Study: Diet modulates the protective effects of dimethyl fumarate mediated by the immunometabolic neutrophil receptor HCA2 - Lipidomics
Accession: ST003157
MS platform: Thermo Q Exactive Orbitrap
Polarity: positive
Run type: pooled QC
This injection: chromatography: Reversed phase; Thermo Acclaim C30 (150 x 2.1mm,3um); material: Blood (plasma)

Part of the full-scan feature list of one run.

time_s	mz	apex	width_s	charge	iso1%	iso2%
436	1153.718	2.9e5	11	1	94	-
436	912.491	2.7e5	11	1	44	-
438	694.523	6.0e5	12	1	40	-
438	654.529	2.2e5	9	-	-	-
438	834.476	1.8e5	11	1	48	-
440	812.521	2.9e5	14	1	52	-
440	858.522	1.8e5	13	-	-	-
440	1398.801	1.7e5	20	1	63	-
442	829.678	4.6e5	13	1	72	-
442	850.592	3.8e5	21	1	41	-
442	704.494	3.7e5	14	-	-	-
442	762.504	3.7e5	12	1	58	-
442	861.495	3.6e5	17	-	-	-
444	774.563	3.5e6	12	1	43	12
444	937.526	7.5e5	14	-	-	-
444	796.545	6.0e5	14	1	48	-
444	590.479	4.7e5	10	1	49	-
444	703.823	4.1e5	18	3	121	-
444	1068.731	2.8e5	20	2	125	-
444	621.487	2.0e5	16	-	-	-
444	1091.246	1.8e5	17	2	71	-
445	920.537	3.2e6	12	1	53	16
445	630.446	2.0e6	12	1	38	7
445	924.267	1.1e6	10	1	83	82
445	868.523	8.8e5	12	1	56	-
445	988.525	6.2e5	12	1	70	27
445	1632.093	5.6e5	11	1	104	77
445	1046.719	5.3e5	15	2	93	-
445	718.498	5.0e5	20	3	118	-
445	784.563	4.8e5	15	-	-	-
445	1683.113	3.9e5	9	-	-	-
445	1056.513	3.8e5	16	1	59	-
445	889.618	3.3e5	12	1	51	46
445	1006.495	3.1e5	16	1	55	-
445	911.513	2.8e5	10	-	-	-
445	910.506	2.8e5	20	-	-	-
445	934.552	2.2e5	14	-	-	-
445	1556.060	2.2e5	14	1	86	-
445	838.599	2.1e5	12	-	-	-
445	777.585	2.1e5	12	-	-	-
445	1069.734	2.0e5	15	2	103	-
445	803.661	1.9e5	20	-	-	-
445	590.455	1.8e5	11	-	-	-
445	778.592	1.8e5	9	-	-	-
445	893.082	1.8e5	11	-	-	-
445	1005.513	1.8e5	7	-	-	-
445	914.597	1.7e5	20	-	-	-
445	571.372	1.7e5	13	-	-	-
448	870.521	3.0e6	16	1	47	-
448	1582.080	8.5e5	11	1	95	-
448	742.536	7.7e5	19	1	48	-
448	818.508	7.3e5	15	1	63	-
448	780.477	6.5e5	15	1	41	-
448	887.511	6.3e5	37	-	-	-
448	780.492	4.9e5	13	-	-	-
448	699.539	4.3e5	13	-	-	-
448	1124.500	3.4e5	12	-	-	-
448	839.601	3.2e5	18	1	45	-
448	848.575	3.2e5	30	1	59	-
448	1074.482	2.8e5	11	-	-	-
448	764.518	2.3e5	22	-	-	-
448	778.028	2.2e5	9	-	-	-
450	820.506	4.4e6	13	1	45	11
450	727.574	1.7e6	18	1	49	12
450	798.562	1.3e6	17	1	65	-
450	429.372	1.1e6	17	1	34	-
450	677.558	9.8e5	13	1	37	-
450	837.495	8.5e5	17	1	53	-
450	768.494	8.2e5	13	-	-	-
450	888.490	7.1e5	13	1	48	-
450	1482.050	6.2e5	9	1	59	38
450	749.555	5.8e5	15	-	-	-
450	1532.062	5.7e5	13	1	114	-
450	1024.706	5.6e5	22	-	-	-
450	956.480	5.4e5	15	-	-	-
450	938.508	5.3e5	15	1	42	-
450	1510.078	5.2e5	20	1	90	-
450	810.477	4.1e5	13	1	52	45
450	1024.467	3.4e5	11	-	-	-
450	884.536	3.4e5	16	-	-	-
450	803.036	3.1e5	11	-	-	-
450	693.445	2.7e5	13	-	-	-
450	760.199	2.2e5	11	-	-	-
450	573.487	1.7e5	20	-	-	-
450	839.554	1.7e5	10	-	-	-
453	623.502	2.2e6	13	1	42	12
453	900.557	9.4e5	13	1	54	-
453	1474.839	7.3e5	10	1	86	-
453	1491.865	5.1e5	11	1	72	44
453	927.495	4.7e5	16	-	-	-
453	1496.820	4.6e5	10	1	93	40
453	905.516	4.5e5	10	1	75	-
453	485.359	3.5e5	9	-	-	-
453	820.543	3.2e5	13	-	-	-
453	738.644	2.9e5	8	-	-	-
453	860.491	2.8e5	13	-	-	-
453	789.585	2.7e5	13	-	-	-
453	835.523	2.1e5	9	-	-	-
453	674.473	2.0e5	9	-	-	-
453	720.538	2.0e5	8	-	-	-
453	810.592	1.9e5	11	-	-	-
455	712.492	2.7e5	8	-	-	-
455	770.499	1.7e5	10	-	-	-
456	826.534	3.1e6	17	-	-	-
456	894.522	7.4e5	14	-	-	-
456	883.530	3.0e5	20	-	-	-
458	721.584	3.3e6	13	1	44	-
458	794.509	1.4e6	19	1	52	25
458	1558.076	1.0e6	21	1	114	-
458	914.506	9.3e5	16	1	63	-
458	743.568	8.8e5	9	-	-	-
458	1227.751	8.4e5	13	1	76	-
458	1508.064	7.8e5	9	1	113	-
458	1249.737	7.1e5	13	-	-	-
458	1486.080	6.2e5	13	1	82	-
458	1025.207	6.1e5	32	2	76	-
458	1002.693	5.9e5	23	2	142	-
458	836.493	5.9e5	13	-	-	-
458	824.577	5.9e5	25	-	-	-
458	982.497	5.7e5	13	1	62	-
458	779.032	3.1e5	19	-	-	-
458	689.148	3.0e5	17	3	108	-
458	835.602	2.9e5	16	-	-	-
461	792.552	8.1e6	16	1	53	14
461	846.521	6.2e6	19	1	45	15
461	880.582	2.3e6	13	1	54	-
461	803.602	2.1e6	29	-	-	-
461	1534.077	1.8e6	16	1	83	94
461	814.534	1.3e6	16	1	58	-
461	863.509	1.3e6	34	1	50	-
461	825.585	7.8e5	13	-	-	-
461	980.681	6.8e5	23	2	136	-
461	815.599	5.4e5	23	-	-	-
461	719.460	3.8e5	19	1	57	-
461	1168.809	2.8e5	18	2	112	-
461	674.807	2.5e5	23	3	101	-
461	649.517	2.1e5	13	-	-	-
464	1634.110	5.9e6	12	1	100	55
464	1584.094	5.5e6	16	1	112	-
464	1562.112	5.0e6	16	1	89	-
464	1612.127	4.9e6	12	1	94	48
464	844.522	2.7e6	16	1	46	-
464	964.523	1.8e6	12	1	42	-
464	913.525	1.5e6	16	-	-	-
464	1512.097	1.5e6	17	1	83	53
464	756.624	1.3e6	21	1	48	-
464	738.504	1.3e6	12	1	34	-
464	788.520	1.2e6	12	1	50	-
464	1206.322	1.1e6	16	2	166	-
464	756.609	1.0e6	14	-	-	-
464	1032.509	9.6e5	12	-	-	-
464	886.506	8.4e5	16	-	-	-
464	1652.080	8.4e5	12	1	118	-
464	865.619	8.3e5	16	1	50	-
464	910.549	8.3e5	12	-	-	-
464	804.043	8.0e5	16	-	-	-
464	549.487	8.0e5	16	-	-	-
464	1181.315	7.0e5	16	2	121	-
464	1100.497	5.3e5	12	-	-	-
464	1193.313	5.2e5	12	2	88	-
464	1241.318	4.8e5	31	-	-	-
464	597.485	4.1e5	12	-	-	-
464	598.490	2.9e5	12	-	-	-
464	1215.810	2.4e5	12	-	-	-
468	734.575	1.8e6	13	1	47	-
468	692.522	1.4e6	19	1	38	-
468	1608.092	1.2e6	17	1	131	-
468	959.168	1.0e6	19	-	-	-
468	554.512	1.0e6	10	-	-	-
468	572.524	9.6e5	10	-	-	-
468	806.669	9.2e5	16	-	-	-
468	864.617	3.6e5	17	-	-	-
468	814.602	2.8e5	14	-	-	-
468	659.796	2.7e5	16	-	-	-
470	818.566	3.9e6	19	1	55	15
470	764.557	2.7e6	16	1	49	-
470	1219.328	4.4e5	29	-	-	-
474	719.568	8.3e6	12	1	47	-
474	859.530	6.1e6	12	1	45	13
474	903.495	4.4e6	12	1	54	-
474	971.483	1.8e6	10	-	-	-
474	741.551	1.7e6	10	-	-	-
474	1740.037	1.1e6	7	1	108	56
474	1762.013	9.6e5	7	-	-	-
474	1615.068	9.2e5	7	-	-	-
474	1709.055	7.4e5	10	1	139	-
474	1683.048	4.2e5	13	-	-	-
475	718.537	3.2e6	16	1	52	13
475	1685.052	2.1e6	10	1	81	69
475	958.664	8.8e5	25	-	-	-
475	1718.054	8.7e5	13	1	108	62
475	1194.324	7.0e5	13	2	104	-
475	802.591	5.7e5	31	-	-	-
475	1737.082	5.2e5	10	-	-	-
475	1753.044	3.7e5	12	-	-	-
475	1244.798	3.4e5	16	-	-	-
475	1307.779	2.8e5	13	-	-	-
477	1538.111	3.7e6	12	1	87	45
477	1560.093	3.3e6	12	1	89	-
477	1610.107	3.3e6	16	1	85	-
